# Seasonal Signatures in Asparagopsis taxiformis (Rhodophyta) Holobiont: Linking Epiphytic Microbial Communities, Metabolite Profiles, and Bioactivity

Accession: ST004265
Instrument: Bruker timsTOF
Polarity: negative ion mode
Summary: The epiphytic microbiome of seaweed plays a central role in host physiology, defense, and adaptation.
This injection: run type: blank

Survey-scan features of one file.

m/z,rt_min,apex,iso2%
564.7931,6.04,1.4e3,-
436.8403,6.04,1.4e3,-
246.9304,6.08,1.3e3,-
368.8838,6.10,1.4e3,-
523.8201,6.13,1.3e3,-
361.8693,6.18,1.3e3,-
118.9269,6.30,1.5e3,-
372.8633,6.35,1.3e3,-
355.8737,6.37,1.3e3,-
450.8222,6.40,1.4e3,-
482.8712,6.40,1.3e3,-
172.8430,6.47,1.4e3,-
474.8482,6.53,1.3e3,-
373.8837,6.60,1.3e3,-
180.9263,6.63,1.4e3,-
142.9963,6.63,1.4e3,-
556.7988,6.67,1.4e3,-
195.9059,6.69,1.4e3,-
154.9471,6.72,1.3e3,-
564.7933,6.72,1.3e3,-
355.8734,6.74,1.2e3,-
172.8428,6.76,1.2e3,-
580.8125,6.78,1.4e3,-
236.1053,6.80,1.4e3,-
118.9269,6.81,1.3e3,-
718.7596,6.81,1.2e3,-
116.9723,6.83,1.3e3,-
160.9488,6.83,1.1e3,-
195.9055,6.92,1.5e3,-
144.9647,6.94,1.4e3,-
368.8839,6.96,1.5e3,-
306.8971,6.96,1.2e3,-
180.9258,6.97,1.5e3,-
354.8596,7.08,1.3e3,-
172.8426,7.12,1.4e3,-
450.8321,7.14,1.4e3,-
144.9650,7.24,1.3e3,-
299.2591,7.33,1.3e3,-
562.7997,7.33,1.3e3,-
118.9270,7.33,1.3e3,-
718.3142,7.33,1.1e3,-
221.1548,7.36,1.2e3,-
368.8841,7.38,1.4e3,-
449.3270,7.51,1.5e3,-
118.9271,7.56,1.3e3,-
368.8840,7.58,1.3e3,-
261.0599,7.59,1.2e3,-
144.9649,7.72,1.5e3,-
469.2844,7.75,1.4e3,-
354.8597,7.82,1.4e3,-
405.1564,8.01,1.0e3,-
184.9681,8.11,1.3e3,-
144.9647,8.18,1.3e3,-
240.0785,8.23,1.3e3,-
345.2827,8.40,1.5e3,-
144.9647,8.84,1.5e3,-
673.2964,8.93,1.3e3,-
221.1543,8.98,1.3e3,-
556.3002,9.03,1.2e3,-
241.0746,9.10,1.4e3,-
470.2597,9.10,1.3e3,-
842.4758,9.18,1.4e3,-
332.2903,9.20,1.3e3,-
816.5915,9.37,1.5e3,-
801.5707,9.37,1.1e3,-
236.1054,9.42,1.3e3,-
921.4351,9.61,1.4e3,-
916.6009,9.69,1.5e3,-
511.2596,9.76,1.4e3,-
456.2696,9.79,1.4e3,-
701.5402,9.85,1.4e3,-
913.5842,9.91,1.4e3,-
570.3309,10.09,1.2e3,-
395.3890,10.36,1.4e3,-
132.9002,10.40,1.4e3,-
366.2674,10.43,1.3e3,-
198.8980,10.46,1.4e3,-
975.6254,10.55,1.4e3,-
294.1796,10.55,1.4e3,-
469.2290,10.58,1.4e3,-
703.5433,10.58,1.1e3,-
277.1818,10.61,1.4e3,-
121.0293,10.61,1.2e3,-
486.2726,10.70,1.4e3,-
487.3649,10.73,1.4e3,-
538.3969,10.73,1.3e3,-
171.1391,10.73,1.3e3,-
791.3646,10.73,1.3e3,-
410.2654,10.80,1.4e3,-
553.3119,10.80,1.4e3,-
143.1074,10.80,1.3e3,-
487.4002,10.80,1.3e3,-
236.1057,10.80,1.2e3,-
719.8550,10.83,1.5e3,-
599.3675,10.83,1.3e3,-
601.3545,10.86,1.5e3,-
719.1167,10.86,1.5e3,-
718.7590,10.86,1.4e3,-
719.7923,10.86,1.4e3,-
927.3847,10.86,1.3e3,-
555.3101,10.86,1.2e3,-
645.5140,10.89,1.4e3,-
747.5429,10.89,1.3e3,-
615.3627,10.89,1.2e3,-
669.3012,10.89,1.2e3,-
671.3507,10.92,1.4e3,-
277.1820,10.95,1.2e3,-
732.4386,10.98,1.1e3,-
359.2622,11.00,1.2e3,-
549.4221,11.05,1.5e3,-
671.2964,11.05,1.5e3,-
612.3850,11.05,1.4e3,-
325.1844,11.07,1.4e3,-
725.4552,11.07,1.3e3,-
538.3962,11.09,1.3e3,-
759.5088,11.09,1.1e3,-
769.4116,11.17,1.4e3,-
200.9866,11.17,1.1e3,-
486.2726,11.20,1.4e3,-
789.5289,11.26,1.5e3,-
131.9443,11.30,1.3e3,-
134.8656,11.52,1.3e3,-
316.8895,11.60,1.4e3,-
132.8680,11.60,1.3e3,-
814.5770,11.60,1.3e3,-
178.8445,11.71,1.4e3,-
242.9037,11.71,1.3e3,-
120.9487,11.89,1.4e3,-
304.8578,11.91,1.3e3,-
410.8222,11.94,1.4e3,-
156.8949,11.98,1.3e3,-
556.7974,12.05,1.2e3,-
534.8181,12.09,1.3e3,-
160.8926,12.11,1.4e3,-
159.8939,12.13,1.3e3,-
381.8744,12.15,1.4e3,-
403.8228,12.15,1.3e3,-
351.8907,12.16,1.5e3,-
184.9679,12.20,1.4e3,-
840.6991,12.21,1.5e3,-
738.7581,12.21,1.3e3,-
362.8909,12.21,1.2e3,-
679.7722,12.21,1.1e3,-
646.7847,12.23,1.4e3,-
328.8890,12.25,1.4e3,-
620.7849,12.27,1.5e3,-
596.7852,12.28,1.2e3,-
273.8833,12.30,1.3e3,-
396.8620,12.37,1.4e3,-
670.7566,12.39,1.4e3,-
364.8754,12.49,1.5e3,-
556.7979,12.49,1.3e3,-
184.9685,12.59,1.2e3,-
470.8356,12.63,1.1e3,-
172.9580,12.75,1.3e3,-
718.3143,12.95,1.4e3,-
118.9518,13.05,1.5e3,-
201.0254,13.16,1.2e3,-
192.9113,13.41,1.4e3,-
417.8575,13.47,1.5e3,-
370.8731,13.48,1.3e3,-
262.9076,13.48,1.3e3,-
436.8415,13.50,1.2e3,-
397.8588,13.52,1.3e3,-
311.8922,13.59,1.4e3,-
255.2326,13.60,1.2e3,-
367.8817,13.60,1.2e3,-
546.8243,13.62,1.2e3,-
416.8990,13.70,1.4e3,-
578.9517,13.72,1.5e3,-
718.3134,13.72,1.3e3,-
184.9681,13.80,1.3e3,-
306.8973,13.82,1.4e3,-
237.0983,13.82,1.3e3,-
196.9031,13.84,1.4e3,-
458.8285,13.93,1.3e3,-
405.1563,14.29,1.2e3,-
421.1489,14.35,1.4e3,-
383.1750,14.35,1.3e3,-
475.3856,14.43,1.5e3,-
449.2940,14.45,1.5e3,-
534.3538,14.45,1.3e3,-
702.5964,14.48,1.4e3,-
196.8693,14.48,1.4e3,-
676.2695,14.53,1.5e3,-
587.3393,14.55,1.3e3,-
512.3616,14.57,1.4e3,-
686.3073,14.62,1.2e3,-
368.8381,14.82,1.1e3,-
248.8954,14.84,1.5e3,-
